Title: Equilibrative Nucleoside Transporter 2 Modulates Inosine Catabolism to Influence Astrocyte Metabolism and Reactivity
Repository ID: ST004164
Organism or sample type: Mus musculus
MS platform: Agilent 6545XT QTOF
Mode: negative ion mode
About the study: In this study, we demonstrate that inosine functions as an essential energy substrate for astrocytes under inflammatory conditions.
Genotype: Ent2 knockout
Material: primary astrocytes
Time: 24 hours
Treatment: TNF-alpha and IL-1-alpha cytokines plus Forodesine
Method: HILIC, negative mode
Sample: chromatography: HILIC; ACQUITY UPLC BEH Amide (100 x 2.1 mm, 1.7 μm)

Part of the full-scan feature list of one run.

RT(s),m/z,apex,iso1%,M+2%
665,490.1,3.7e2,-,-
668,347.1,4.0e2,-,-
668,469.4,3.9e2,-,-
668,120.0,3.9e2,-,-
671,120.0,5.3e2,-,-
672,79.0,6.8e2,-,-
672,463.0,4.8e2,-,-
673,237.6,4.2e2,-,-
674,95.0,2.2e3,-,-
675,467.1,4.4e2,-,-
676,462.7,4.8e2,-,-
676,396.9,4.8e2,-,-
677,79.0,8.3e2,-,-
677,120.0,4.8e2,-,-
678,360.9,4.7e2,-,-
678,312.1,3.8e2,-,-
678,66.0,3.6e2,-,-
679,545.1,3.9e2,-,-
679,120.0,5.1e2,-,-
680,347.1,4.7e2,-,-
681,257.0,7.3e2,-,-
681,396.9,6.8e2,-,-
681,282.7,5.1e2,-,-
681,97.0,4.3e2,-,-
681,455.9,3.7e2,-,-
681,120.0,5.8e2,-,-
681,471.4,3.9e2,-,-
681,451.6,3.8e2,-,-
682,197.0,1.5e3,-,-
682,416.1,6.2e2,-,-
683,79.0,8.0e2,-,-
683,469.4,4.5e2,-,-
684,260.1,6.0e2,-,-
684,463.1,5.7e2,-,-
684,455.9,4.8e2,-,-
684,445.1,4.3e2,-,-
685,292.9,8.8e2,-,-
685,258.9,6.1e2,-,-
685,336.9,1.8e3,23,16
685,475.1,3.8e2,-,-
686,550.4,5.0e2,-,-
686,352.4,4.5e2,-,-
686,512.6,3.6e2,-,-
687,281.5,4.8e2,-,-
687,463.0,7.2e2,-,-
687,381.7,4.8e2,-,-
687,233.0,3.6e2,-,-
688,252.0,9.7e2,-,-
688,397.0,4.4e2,-,-
688,164.0,1.6e3,-,-
688,301.0,5.2e2,-,-
688,423.1,3.7e2,-,-
689,489.7,6.3e2,-,-
689,335.9,5.2e2,-,-
689,608.1,4.5e2,-,-
690,234.0,6.9e2,-,-
690,489.4,5.9e2,-,-
690,544.8,5.2e2,-,-
690,460.1,4.3e2,-,-
690,163.1,4.0e2,-,-
691,426.1,6.9e2,-,-
691,372.1,4.7e2,-,-
691,80.9,4.6e2,-,-
691,251.0,4.5e2,-,-
691,344.0,4.1e2,-,-
691,467.3,5.8e2,-,-
691,79.0,4.2e2,-,-
691,483.1,4.1e2,-,-
691,617.5,3.9e2,-,-
692,484.1,7.1e2,-,-
692,467.0,6.5e2,-,-
692,189.0,7.4e2,-,-
693,483.4,9.5e2,-,-
693,303.5,7.9e2,-,-
693,417.1,6.0e2,-,-
693,208.0,5.4e2,-,-
694,435.1,3.0e3,-,-
694,468.7,4.9e2,-,-
694,404.1,4.1e2,-,-
694,382.1,3.8e2,-,-
695,396.4,3.7e2,-,-
695,259.6,1.5e3,-,-
696,545.1,4.4e2,-,-
696,469.1,5.7e2,-,-
696,544.4,5.5e2,-,-
696,312.1,4.9e2,-,-
697,445.1,4.1e2,-,-
697,234.0,6.8e2,-,-
697,623.1,4.8e2,-,-
697,550.1,4.7e2,-,-
698,463.1,5.8e2,-,-
698,120.0,4.8e2,-,-
699,79.0,5.0e2,-,-
699,550.8,4.5e2,-,-
699,436.1,6.9e2,-,-
699,423.1,4.7e2,-,-
700,456.1,5.7e2,-,-
700,483.7,1.1e3,-,-
701,463.0,7.4e2,-,-
701,234.0,6.3e2,-,-
701,120.0,5.7e2,-,-
701,478.4,4.2e2,-,-
701,466.8,6.0e2,-,-
702,484.4,4.2e2,-,-
703,490.1,4.5e2,-,-
703,272.1,3.9e2,-,-
704,120.0,5.4e2,-,-
704,471.4,4.0e2,-,-
705,463.1,6.1e2,-,-
706,463.4,4.1e2,-,-
706,451.6,3.9e2,-,-
708,489.1,5.1e2,-,-
708,617.1,5.7e2,-,-
709,147.0,9.7e2,-,-
710,445.1,4.0e2,-,-
711,467.3,4.2e2,-,-
711,463.0,4.9e2,-,-
712,467.1,6.5e2,-,-
714,478.1,7.2e2,-,-
715,617.4,3.8e2,-,-
715,471.4,3.7e2,-,-
715,463.1,6.0e2,-,-
716,467.3,4.4e2,-,-
717,120.0,5.4e2,-,-
719,477.7,9.1e2,-,-
720,456.0,4.3e2,-,-
721,146.0,1.1e4,-,-
722,120.0,4.3e2,-,-
725,463.0,5.1e2,-,-
727,80.9,4.4e2,-,-
728,83.0,1.2e3,-,-
728,477.4,3.8e2,-,-
731,120.0,3.8e2,-,-
732,98.9,2.0e4,-,-
732,463.1,6.5e2,-,-
734,100.9,5.8e3,-,-
735,85.0,5.4e2,-,-
739,489.7,4.0e2,-,-
739,62.0,3.8e2,-,-
743,463.0,4.7e2,-,-
754,463.0,4.4e2,-,-
755,489.4,3.8e2,-,-
758,66.0,1.4e3,-,-
762,463.1,4.2e2,-,-
764,259.6,3.8e2,-,-
771,190.0,5.0e3,-,-
776,234.0,1.5e3,-,-
806,136.9,4.0e2,-,-
811,483.7,3.7e2,-,-
819,136.9,3.8e2,-,-
830,99.0,5.5e2,-,-
846,73.0,4.9e2,-,-
848,69.0,4.0e2,-,-
870,157.0,4.2e2,-,-
876,69.0,3.9e2,-,-
877,73.0,4.2e2,-,-
902,69.0,3.7e2,-,-
933,99.0,3.8e2,-,-
944,69.0,3.7e2,-,-
